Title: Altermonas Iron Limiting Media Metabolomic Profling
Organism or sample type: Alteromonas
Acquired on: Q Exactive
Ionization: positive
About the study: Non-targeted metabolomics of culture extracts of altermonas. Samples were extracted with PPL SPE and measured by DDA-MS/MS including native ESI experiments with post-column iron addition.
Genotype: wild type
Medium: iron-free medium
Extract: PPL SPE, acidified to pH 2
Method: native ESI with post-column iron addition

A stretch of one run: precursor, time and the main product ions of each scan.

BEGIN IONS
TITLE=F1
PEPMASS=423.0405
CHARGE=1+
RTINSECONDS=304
91.0546 6
105.0339 3
118.0416 40
149.9763 5
163.9918 27
165.9712 9
167.9869 5
177.9713 2
179.9869 2
180.0934 4
181.9665 6
182.0024 24
183.9818 5
190.9789 8
191.9864 2
194.9741 4
195.9816 2
199.9767 3
205.9661 28
212.9846 2
235.9767 24
236.0281 25
238.0440 4
253.9870 100
254.0383 14
264.0230 5
268.0180 8
271.9975 6
277.0032 6
308.0127 11
310.0285 14
336.0076 9
354.0184 6
372.0291 4
382.0133 9
400.0240 4
END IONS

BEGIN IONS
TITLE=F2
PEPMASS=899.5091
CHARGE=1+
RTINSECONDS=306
137.0235 16
194.0813 100
211.1075 2
238.2155 2
265.1543 9
282.1809 20
302.1713 3
324.1916 3
366.2031 2
396.1764 3
421.1627 2
438.1873 45
899.5140 21
END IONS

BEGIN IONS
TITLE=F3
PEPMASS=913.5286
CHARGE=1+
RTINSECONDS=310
137.0234 19
194.0813 100
211.1077 4
252.2319 2
265.1545 9
282.1812 23
285.1443 3
302.1712 4
324.1920 3
366.2022 3
396.1769 2
438.1871 45
476.3482 2
895.5198 3
913.5273 19
END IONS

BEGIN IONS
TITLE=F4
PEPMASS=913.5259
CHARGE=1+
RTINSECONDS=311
137.0234 18
194.0813 100
211.1079 3
252.2323 2
265.1545 9
282.1812 22
285.1443 3
302.1711 4
324.1923 3
366.2014 2
396.1768 2
438.1872 45
895.5190 2
913.5286 18
END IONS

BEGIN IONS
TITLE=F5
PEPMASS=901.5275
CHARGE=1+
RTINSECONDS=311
137.0234 18
194.0813 100
211.1078 4
265.1546 9
282.1812 23
285.1441 3
302.1710 4
324.1918 3
366.2024 2
396.1766 3
438.1870 43
883.5181 2
901.5279 19
END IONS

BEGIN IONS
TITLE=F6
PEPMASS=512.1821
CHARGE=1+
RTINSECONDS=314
86.0970 13
140.0157 13
142.0312 4
144.0105 11
156.0105 4
156.0474 6
158.0264 13
172.0054 4
176.0370 7
187.0532 4
200.0004 5
201.0679 6
211.0895 8
215.0841 6
225.1051 10
228.0680 5
229.0992 15
230.0835 5
240.0681 28
242.0841 4
243.1152 8
245.1856 4
256.0629 24
257.0710 13
257.0954 5
258.0779 4
309.1266 6
310.0729 4
311.1417 46
323.1418 13
324.0894 4
325.1573 82
355.1317 53
369.1473 100
410.1732 5
422.1859 5
END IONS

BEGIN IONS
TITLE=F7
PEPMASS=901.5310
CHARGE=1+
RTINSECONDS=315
137.0235 15
194.0813 100
211.1076 3
240.2324 2
265.1550 10
282.1812 23
302.1702 4
324.1920 3
366.2022 3
396.1760 3
438.1873 46
883.5087 3
901.5297 23
END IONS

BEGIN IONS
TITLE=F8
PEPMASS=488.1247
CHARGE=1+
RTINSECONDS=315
86.0971 9
90.9483 24
118.0417 11
128.9637 10
137.0234 20
144.0108 64
156.0108 9
158.0264 74
162.0213 23
165.9712 11
176.0370 40
179.9870 14
188.0008 10
190.9790 14
197.9836 10
212.0002 16
240.0680 17
252.0078 12
255.0555 35
256.0630 36
257.0706 14
273.0659 71
275.0819 19
290.0476 65
302.0473 16
304.0633 100
319.0719 23
322.0749 9
331.1225 11
344.0211 14
358.0371 25
373.0981 9
375.1132 22
401.0923 81
419.1021 11
447.0979 19
END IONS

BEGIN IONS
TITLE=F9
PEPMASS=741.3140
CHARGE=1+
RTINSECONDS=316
84.0814 3
86.0970 4
140.0161 3
144.0109 9
157.9898 3
158.0267 2
162.0218 3
185.9849 4
187.0529 5
197.0733 3
211.0895 5
215.0838 13
228.0678 3
229.0993 5
240.0686 18
242.0840 3
243.0800 3
256.0635 16
257.0712 9
271.0499 3
309.1254 8
311.1418 58
323.1410 6
324.0859 4
325.0958 3
325.1573 29
339.1114 2
355.1316 100
369.1475 57
396.1577 4
410.1750 3
411.1201 2
422.1875 8
468.1893 7
482.1753 4
500.1804 7
END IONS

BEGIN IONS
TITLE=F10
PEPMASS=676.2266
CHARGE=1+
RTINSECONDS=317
86.0972 7
90.9483 10
118.0416 9
128.9636 6
144.0107 54
158.0263 7
162.0212 23
165.9711 6
183.9695 7
190.9795 10
197.9853 15
229.0760 6
240.0670 12
252.0080 11
255.0551 40
256.0629 21
257.0705 8
273.0659 79
275.0809 6
290.0474 75
298.0160 8
304.0634 8
308.0579 10
309.1262 9
311.1423 30
319.0719 28
344.0214 15
355.1313 56
358.0365 7
362.0334 11
369.1471 10
373.0970 11
401.0918 100
419.1049 13
429.0860 14
447.0977 78
END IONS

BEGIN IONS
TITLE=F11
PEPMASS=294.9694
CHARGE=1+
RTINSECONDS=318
86.0970 4
90.0470 3
91.0547 3
118.0416 100
120.0812 6
136.0757 8
199.9687 3
231.1125 2
253.8808 2
253.9426 9
271.8441 2
271.9534 18
294.9695 3
END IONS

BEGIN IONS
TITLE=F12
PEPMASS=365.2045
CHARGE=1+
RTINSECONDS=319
86.0972 3
120.0814 2
189.1024 6
206.1299 17
220.0949 24
234.1100 4
239.0716 3
292.1528 4
320.1969 2
333.1787 100
365.2023 38
END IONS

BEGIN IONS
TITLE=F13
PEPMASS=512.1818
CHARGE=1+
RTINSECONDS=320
76.0399 5
86.0971 22
137.0236 4
144.0107 14
157.9904 6
185.9855 5
187.0527 7
194.0817 4
197.0738 4
198.0823 4
210.1366 5
215.0843 21
231.1699 4
240.0681 22
242.0840 5
243.0795 4
245.1868 7
255.0799 4
256.0634 18
257.0711 10
309.1263 12
311.1417 74
319.2425 5
320.2448 12
324.0892 5
325.0944 4
337.2529 6
338.2562 24
355.1316 100
379.1314 6
412.2863 6
413.2882 60
422.1849 4
431.2989 24
449.3103 6
467.3188 4
END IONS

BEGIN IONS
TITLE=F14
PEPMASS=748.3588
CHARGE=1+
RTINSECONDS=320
408.1732 3
419.1943 2
429.1600 3
437.2037 3
440.1884 6
450.1735 3
453.1962 2
463.1810 2
465.1960 10
468.1830 4
481.1906 6
483.2067 60
486.1934 8
501.2173 100
504.2046 13
519.2280 78
END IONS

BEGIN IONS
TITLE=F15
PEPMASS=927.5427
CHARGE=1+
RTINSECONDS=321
137.0234 18
194.0813 100
211.1077 4
265.1545 9
282.1812 21
285.1444 3
302.1710 3
324.1919 3
366.2028 2
396.1765 3
438.1870 41
927.5436 16
END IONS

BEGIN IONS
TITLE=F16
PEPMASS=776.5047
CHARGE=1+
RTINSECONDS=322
76.0400 8
107.0858 2
119.0858 2
145.1013 2
157.1011 2
158.0812 10
159.1168 4
185.1323 2
199.1481 6
209.1326 14
211.1483 3
213.1638 8
223.1482 3
225.1637 4
227.1433 10
227.1786 6
229.1586 2
237.1635 2
241.1946 4
293.2266 2
295.2418 3
309.2574 2
319.2420 25
337.2526 49
412.2847 100
430.2954 38
448.3055 8
466.3159 3
END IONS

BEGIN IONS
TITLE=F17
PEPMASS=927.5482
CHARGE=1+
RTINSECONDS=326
137.0234 17
194.0814 100
211.1081 4
265.1549 10
266.2480 2
282.1814 21
285.1455 3
302.1724 3
324.1918 3
396.1781 3
420.1754 2
438.1871 44
490.3634 2
909.5268 3
927.5442 16
END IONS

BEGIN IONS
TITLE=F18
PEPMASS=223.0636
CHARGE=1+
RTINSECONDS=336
82.0656 3
84.0814 4
91.0580 3
112.9670 2
114.0554 2
120.0811 2
135.0804 3
139.9240 8
140.9280 4
140.9621 2
149.0234 100
153.1021 2
157.9347 4
158.9380 2
158.9724 2
171.0137 3
177.1024 2
177.1389 4
181.0972 5
182.1174 9
195.1128 21
195.1497 2
197.0659 2
205.1339 2
207.0313 6
209.0115 6
223.0636 60
END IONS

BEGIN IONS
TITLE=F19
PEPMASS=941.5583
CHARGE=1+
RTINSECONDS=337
137.0234 17
194.0814 100
211.1079 4
265.1545 10
280.2623 3
282.1816 20
285.1439 3
302.1711 4
324.1910 2
438.1877 37
941.5608 15
END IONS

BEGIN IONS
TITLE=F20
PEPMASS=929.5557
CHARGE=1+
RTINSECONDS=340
137.0233 17
194.0814 100
211.1081 4
265.1544 8
268.2640 3
282.1815 24
285.1443 3
302.1720 3
324.1913 4
366.2012 3
438.1876 44
911.5394 3
929.5553 17
END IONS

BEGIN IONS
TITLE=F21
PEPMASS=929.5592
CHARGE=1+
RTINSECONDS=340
137.0234 18
194.0813 100
211.1078 4
265.1548 10
268.2639 2
282.1812 27
285.1446 5
302.1718 3
324.1923 3
366.2018 2
396.1743 2
438.1873 47
911.5510 2
929.5584 18
END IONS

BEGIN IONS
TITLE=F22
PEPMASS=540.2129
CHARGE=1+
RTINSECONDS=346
86.0970 9
90.9482 4
137.0233 3
140.0157 14
156.0108 3
156.0470 8
158.0263 15
176.0369 7
201.0687 4
202.0161 4
212.0367 5
223.0891 5
225.1048 18
226.1124 4
228.0316 4
242.0835 4
243.1149 10
252.0686 3
254.0838 21
269.0951 7
270.0787 17
271.0860 12
285.0650 3
287.1061 5
295.1098 4
311.1777 4
324.0890 8
337.1573 13
339.1730 86
353.1245 5
383.1630 100
407.1634 6
424.1903 5
427.1872 4
450.2175 5
453.1679 3
END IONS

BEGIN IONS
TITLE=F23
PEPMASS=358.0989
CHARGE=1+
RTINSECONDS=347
86.0970 25
90.9483 9
99.9485 4
101.9642 5
113.9638 4
129.9588 4
131.0028 4
141.9951 3
143.9743 5
158.0263 9
160.0220 28
170.9978 5
173.0135 5
176.0370 5
178.0326 100
185.9848 8
186.0212 5
191.0242 4
196.0434 5
200.0369 16
201.0487 8
202.0327 10
204.0302 4
217.0927 5
230.0278 41
232.0066 8
248.0383 20
250.0174 14
258.0590 9
270.7892 18
273.0822 29
276.0685 4
289.0774 8
291.0933 5
292.0118 3
293.8050 15
END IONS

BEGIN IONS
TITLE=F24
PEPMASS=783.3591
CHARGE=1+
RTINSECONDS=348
86.0971 2
140.0159 6
156.0474 3
158.0266 6
176.0372 2
225.1047 9
226.1127 2
242.0842 3
243.0914 3
243.1161 6
254.0840 12
269.0946 5
270.0791 9
271.0864 7
271.1118 3
285.0657 3
287.1058 5
324.0901 5
337.1568 10
338.1052 3
339.1729 58
352.1445 3
353.1252 5
383.1630 100
407.1653 5
424.1906 4
441.1998 2
450.2189 6
453.1694 4
464.1959 4
494.2065 3
496.2233 5
509.2089 4
510.2040 4
528.2124 7
540.2139 2
END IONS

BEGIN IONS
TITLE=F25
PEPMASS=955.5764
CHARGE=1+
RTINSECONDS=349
137.0233 20
194.0813 100
211.1080 4
265.1545 9
282.1812 24
285.1442 3
294.2779 2
302.1708 3
324.1917 3
366.2016 2
396.1758 3
438.1872 47
937.5571 2
955.5728 19
END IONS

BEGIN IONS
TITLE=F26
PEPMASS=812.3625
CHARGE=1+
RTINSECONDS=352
126.0221 10
148.0040 23
209.1325 5
227.1426 4
250.1703 4
307.3733 6
319.2413 8
320.2458 7
337.2507 18
338.6955 4
395.2562 8
413.2638 10
462.2659 31
463.2682 12
484.2493 7
485.2487 5
490.1721 19
500.1552 11
502.2581 6
505.1930 5
515.1775 17
516.1866 23
520.2664 8
533.1896 100
534.1923 12
536.1750 10
538.2792 12
539.2823 5
551.1210 6
551.2005 87
552.2034 10
553.2043 6
554.1829 14
569.2115 53
570.2096 6
END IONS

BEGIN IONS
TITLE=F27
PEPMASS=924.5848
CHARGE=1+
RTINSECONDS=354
126.0221 17
159.1168 3
199.1480 5
208.0639 7
209.1325 9
211.1484 2
213.1638 4
227.1434 9
227.1785 4
241.1947 3
319.2420 18
337.2526 36
462.2673 100
480.2779 27
498.2885 11
END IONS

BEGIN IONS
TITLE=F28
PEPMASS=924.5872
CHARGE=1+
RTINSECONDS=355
126.0222 15
159.1171 3
199.1482 3
208.0641 6
209.1326 10
211.1481 2
213.1641 4
225.1639 2
227.1431 9
227.1786 4
241.1951 3
319.2421 17
337.2527 36
462.2674 100
480.2778 28
498.2882 11
END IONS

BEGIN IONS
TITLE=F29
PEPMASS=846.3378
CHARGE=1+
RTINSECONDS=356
86.0968 3
177.0885 2
224.2571 2
253.1946 5
290.0136 4
307.3804 4
355.0544 4
461.1277 3
489.1635 6
490.1708 23
500.1564 12
503.1780 4
505.1929 8
514.1737 4
515.1773 16
516.1879 13
518.1618 6
532.1890 3
533.1898 100
534.1959 8
536.1779 3
550.1899 5
551.2000 85
552.2020 6
554.1855 15
569.2112 41
570.2167 5
593.0231 3
END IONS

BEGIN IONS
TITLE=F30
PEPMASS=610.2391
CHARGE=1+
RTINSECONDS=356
290.0141 3
317.0378 5
344.0615 2
354.0459 3
355.0536 6
356.0603 2
372.0558 2
424.0865 3
428.1562 3
489.1635 10
490.1709 35
500.1558 8
503.1794 6
505.1945 17
509.1533 3
515.1790 14
518.1658 6
523.2050 5
533.1894 100
551.1999 95
569.2106 63
592.2269 2
END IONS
